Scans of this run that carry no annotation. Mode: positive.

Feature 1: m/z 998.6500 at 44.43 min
x: [255.2958, 265.2494, 354.4101, 492.7607, 493.8443, 494.7708, 511.0865, 511.7315, 512.6804, 558.4067, 603.7367, 619.3477, 623.8036, 661.5803, 662.7231, 674.6631, 686.0133, 719.6053, 744.5850, 793.1918, 794.6150, 826.8755, 835.2380, 836.5486, 837.4386, 856.4709, 868.8507, 878.7950, 886.4230, 921.1072, 931.1658, 938.9784, 940.6375, 956.0337, 980.9135, 981.9834]
intensity: [5, 6, 7, 16, 15, 24, 7, 9, 8, 7, 6, 7, 5, 8, 6, 5, 5, 8, 5, 11, 5, 5, 6, 27, 5, 6, 5, 8, 10, 9, 7, 11, 9, 7, 100, 13]

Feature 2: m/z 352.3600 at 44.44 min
x: [83.0529, 95.0734, 142.1557, 167.1781, 170.2161, 181.2193, 283.3275, 333.7153]
intensity: [79, 55, 52, 19, 100, 22, 18, 40]

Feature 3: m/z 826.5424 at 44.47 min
x: [184.0657, 601.6898, 602.6187, 641.7210, 685.9067, 713.7893, 714.7770, 728.9052, 739.8519, 766.8617, 767.7002, 768.7968, 792.7616, 808.8368, 809.8248]
intensity: [100, 5, 4, 25, 8, 19, 25, 4, 5, 4, 9, 5, 8, 99, 9]

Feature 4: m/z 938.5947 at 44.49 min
x: [255.2634, 753.8584, 784.6388, 796.6550, 820.8092, 825.9092, 827.0139, 853.6812, 854.7902, 877.9843, 878.9106, 880.8955, 904.9294, 906.9823, 920.3180, 920.9275, 921.8656, 929.3008]
intensity: [4, 6, 4, 4, 5, 8, 11, 100, 6, 5, 10, 7, 5, 8, 5, 18, 7, 5]

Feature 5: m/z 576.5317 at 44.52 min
x: [197.1512, 309.2764, 352.2822, 421.4019, 464.4075, 576.5330]
intensity: [3, 7, 14, 10, 34, 100]

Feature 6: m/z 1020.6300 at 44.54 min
x: [856.5756, 857.5806, 858.5823, 1020.6360]
intensity: [3, 16, 9, 100]

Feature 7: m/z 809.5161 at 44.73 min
x: [184.1911, 312.3875, 447.4082, 453.4089, 471.4466, 475.4862, 481.4380, 483.5373, 496.6933, 497.3623, 501.5406, 549.7994, 553.5897, 614.6417, 624.7874, 659.6067, 667.8252, 668.8267, 678.6736, 681.0529, 681.7333, 697.8275, 711.9564, 715.7844, 724.7208, 733.9119, 735.7968, 749.9401, 750.8260, 751.8003, 766.8866, 778.0511, 779.1315, 791.9386, 792.7242, 801.0211]
intensity: [41, 10, 12, 9, 13, 8, 16, 9, 12, 7, 11, 16, 8, 8, 26, 9, 8, 26, 15, 8, 10, 23, 8, 9, 94, 15, 9, 18, 49, 30, 7, 15, 9, 100, 43, 67]

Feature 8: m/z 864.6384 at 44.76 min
x: [227.2803, 255.3111, 805.8281, 846.8914, 847.8273]
intensity: [70, 100, 4, 5, 25]

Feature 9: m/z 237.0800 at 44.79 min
x: [116.9681, 134.9786, 195.0362, 237.0833]
intensity: [51, 8, 100, 14]

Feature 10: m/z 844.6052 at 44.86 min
x: [184.2386, 384.4422, 386.4007, 481.4198, 482.4249, 483.4462, 484.4431, 659.8655, 690.7317, 724.6500, 730.8903, 808.8115, 810.8459, 826.8538, 827.5663]
intensity: [4, 6, 4, 78, 70, 53, 39, 44, 12, 5, 4, 11, 39, 100, 6]

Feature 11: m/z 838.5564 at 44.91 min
x: [184.0847, 227.2711, 524.7051, 525.8820, 556.4984, 573.7007, 625.9713, 631.9069, 637.7565, 649.6824, 653.8947, 655.5858, 656.6357, 666.7930, 679.7437, 694.6351, 695.7288, 697.9011, 698.7590, 708.6616, 716.0531, 726.8364, 740.8595, 751.2122, 751.8939, 761.7390, 777.6963, 779.0016, 779.7478, 780.6017, 795.9105, 802.7529, 803.8462, 804.8528, 820.6544, 821.8654]
intensity: [9, 7, 10, 8, 7, 6, 7, 8, 7, 8, 71, 23, 8, 8, 9, 44, 6, 11, 11, 60, 7, 12, 13, 9, 8, 44, 9, 25, 100, 14, 12, 14, 5, 12, 88, 32]

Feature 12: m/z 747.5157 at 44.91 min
x: [184.0733, 185.0768, 564.4684]
intensity: [100, 14, 26]

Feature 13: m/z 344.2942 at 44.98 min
x: [175.2214, 208.1558, 281.1876, 285.2348, 286.1596, 289.3268, 300.3174, 309.3188, 320.1132, 326.3605, 327.3402]
intensity: [5, 4, 9, 6, 6, 6, 6, 7, 4, 83, 100]

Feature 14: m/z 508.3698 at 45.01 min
x: [315.2375, 450.5518, 451.5153, 452.5503, 462.5487, 472.7528, 473.7086, 491.4476, 493.6666]
intensity: [100, 6, 7, 16, 43, 10, 5, 33, 6]

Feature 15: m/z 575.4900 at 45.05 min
x: [159.1373, 163.1375, 178.2113, 235.1908, 243.2700, 244.3062, 257.2905, 311.3780, 317.2490, 318.3939, 319.3596, 340.3946, 351.3965, 368.4091, 369.3561, 464.6926, 501.5214, 517.6550, 518.7915, 519.5441, 522.4176, 529.7105, 533.7208, 539.7385, 556.7496, 557.6872, 558.6181, 560.7101]
intensity: [5, 4, 6, 4, 22, 20, 4, 6, 6, 12, 5, 12, 6, 6, 5, 6, 6, 29, 13, 11, 5, 4, 4, 10, 21, 100, 10, 5]

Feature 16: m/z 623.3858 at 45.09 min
x: [399.1356, 455.1982, 511.2611, 567.3233]
intensity: [12, 71, 100, 21]

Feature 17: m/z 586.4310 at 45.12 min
x: [320.1870, 341.4119, 379.4401, 445.5199, 468.2982, 474.4828, 489.5951, 505.6137, 510.5824, 513.5888, 514.5624, 523.6274, 526.5840, 528.6089, 530.3876, 531.1152, 540.7444, 541.5648, 542.7245, 544.6235, 550.7355, 551.6334, 554.5627, 567.7534, 568.6580, 569.5513]
intensity: [34, 8, 5, 5, 6, 9, 5, 4, 4, 7, 7, 10, 9, 23, 64, 7, 9, 9, 6, 5, 17, 11, 5, 27, 100, 62]

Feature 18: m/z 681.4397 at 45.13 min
x: [100.1120, 109.1015, 134.9816, 184.0735, 185.0772, 227.2004, 363.1731, 547.4750, 569.4522]
intensity: [4, 6, 14, 100, 16, 18, 7, 7, 13]

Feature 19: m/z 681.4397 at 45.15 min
x: [184.1547, 459.2255, 461.5640, 463.7782, 475.4837, 487.6775, 547.8235, 549.8555, 551.6562, 562.8841, 567.7600, 568.5880, 569.7051, 578.9274, 593.0114, 593.7541, 599.8743, 605.0239, 607.6885, 617.7881, 618.8651, 620.7955, 621.8173, 622.8251, 623.7291, 624.7382, 625.6674, 635.7493, 636.7670, 637.9245, 645.0498, 645.8457, 649.9133, 662.8248, 663.7890, 664.8248]
intensity: [42, 7, 11, 6, 10, 8, 6, 12, 10, 9, 7, 6, 74, 6, 8, 9, 8, 9, 20, 11, 12, 11, 14, 12, 25, 24, 49, 14, 15, 7, 9, 13, 7, 45, 100, 24]

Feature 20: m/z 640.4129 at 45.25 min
x: [328.3257, 393.4800, 405.2271, 499.5296, 506.7141, 508.5929, 517.6277, 518.5950, 519.7252, 522.5500, 525.5751, 528.5927, 542.7499, 550.9078, 552.8336, 556.7628, 559.0291, 559.7519, 564.0834, 566.7457, 568.8134, 577.7051, 579.8087, 580.7305, 582.6933, 584.3646, 594.7725, 595.6411, 596.7854, 604.6408, 605.5539, 608.8428, 621.7827, 622.6671, 623.6331, 631.5067]
intensity: [5, 5, 5, 6, 6, 5, 9, 5, 9, 5, 7, 10, 7, 8, 10, 7, 6, 12, 10, 6, 17, 22, 5, 17, 29, 46, 7, 12, 13, 8, 9, 13, 23, 100, 97, 5]

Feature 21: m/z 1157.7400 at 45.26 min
x: [227.2005, 228.2043, 255.2319, 256.2354, 283.2634, 284.2672]
intensity: [26, 7, 100, 34, 23, 9]

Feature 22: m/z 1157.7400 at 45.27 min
x: [255.2759, 256.2776, 283.2872, 284.3235, 1140.2993, 1141.1971]
intensity: [100, 30, 39, 14, 10, 19]

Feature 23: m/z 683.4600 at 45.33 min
x: [311.1257, 365.4219, 371.3316, 416.7800, 469.6515, 478.5677, 486.5503, 489.6909, 497.7702, 537.6193, 551.7883, 552.8862, 570.6241, 571.7224, 581.6349, 592.2928, 595.7063, 601.8326, 602.8282, 606.8572, 607.8041, 620.7385, 623.7260, 624.6173, 625.6646, 626.6299, 627.6174, 634.0278, 639.9786, 646.7331, 647.7854, 648.9031, 651.7838, 664.7403, 665.7690, 666.7545]
intensity: [17, 13, 22, 8, 10, 8, 8, 11, 8, 10, 13, 13, 14, 33, 10, 10, 11, 10, 8, 14, 8, 19, 53, 49, 48, 26, 29, 8, 8, 9, 9, 17, 19, 80, 100, 49]

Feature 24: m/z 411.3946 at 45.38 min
x: [115.1433, 171.9769, 394.4247]
intensity: [100, 4, 9]

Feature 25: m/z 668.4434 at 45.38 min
x: [455.1982, 511.2613, 567.3238, 623.3860]
intensity: [23, 100, 73, 19]

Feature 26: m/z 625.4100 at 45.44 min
x: [201.1592, 251.1787, 341.2389, 387.4109, 411.4592, 503.5341, 513.4452, 515.5128, 517.5292, 533.5017, 568.5869, 569.5121, 606.9468, 607.6071]
intensity: [5, 12, 8, 6, 9, 7, 6, 37, 43, 48, 18, 70, 6, 100]

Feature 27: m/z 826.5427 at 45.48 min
x: [184.1423, 405.3114, 472.4605, 502.3473, 512.7073, 513.7869, 514.6807, 531.6970, 544.8057, 547.6984, 555.5477, 560.4821, 562.4963, 625.7930, 626.7279, 629.7410, 638.6028, 641.9553, 642.7129, 646.4854, 655.5997, 662.0326, 685.7375, 698.5114, 723.7159, 733.8718, 740.8998, 747.7991, 766.8270, 768.7417, 791.0112, 792.9246, 798.1118, 808.7649]
intensity: [47, 5, 5, 5, 11, 24, 4, 5, 15, 7, 6, 5, 9, 5, 11, 9, 4, 27, 8, 4, 9, 5, 5, 5, 8, 7, 5, 4, 11, 6, 14, 16, 8, 100]

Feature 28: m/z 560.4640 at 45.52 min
x: [448.5487, 502.7736, 503.7844, 541.8235, 542.6681, 543.4927]
intensity: [100, 8, 10, 9, 33, 11]

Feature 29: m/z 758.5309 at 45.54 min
x: [184.1093, 281.1081, 429.2434, 503.2339, 573.6787, 617.7031, 699.6689, 740.8329]
intensity: [28, 11, 7, 13, 100, 40, 6, 15]

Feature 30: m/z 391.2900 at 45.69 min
x: [109.1416, 123.1021, 149.0726, 167.0887, 251.3146, 261.2497, 279.2255, 279.8770, 306.3668, 307.3429]
intensity: [4, 5, 100, 22, 4, 15, 89, 7, 5, 5]

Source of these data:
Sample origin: Homo sapiens
Mass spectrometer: LTQ Orbitrap Velos
Preparation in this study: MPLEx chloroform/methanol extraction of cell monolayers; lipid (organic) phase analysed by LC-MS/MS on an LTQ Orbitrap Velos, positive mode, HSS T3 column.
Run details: material: primary human airway epithelial cells; method: lipidomics LC-MS/MS positive mode, HSS T3 column, LTQ Orbitrap Velos; time: 12 h; treatment: icMERS-CoV infection
Data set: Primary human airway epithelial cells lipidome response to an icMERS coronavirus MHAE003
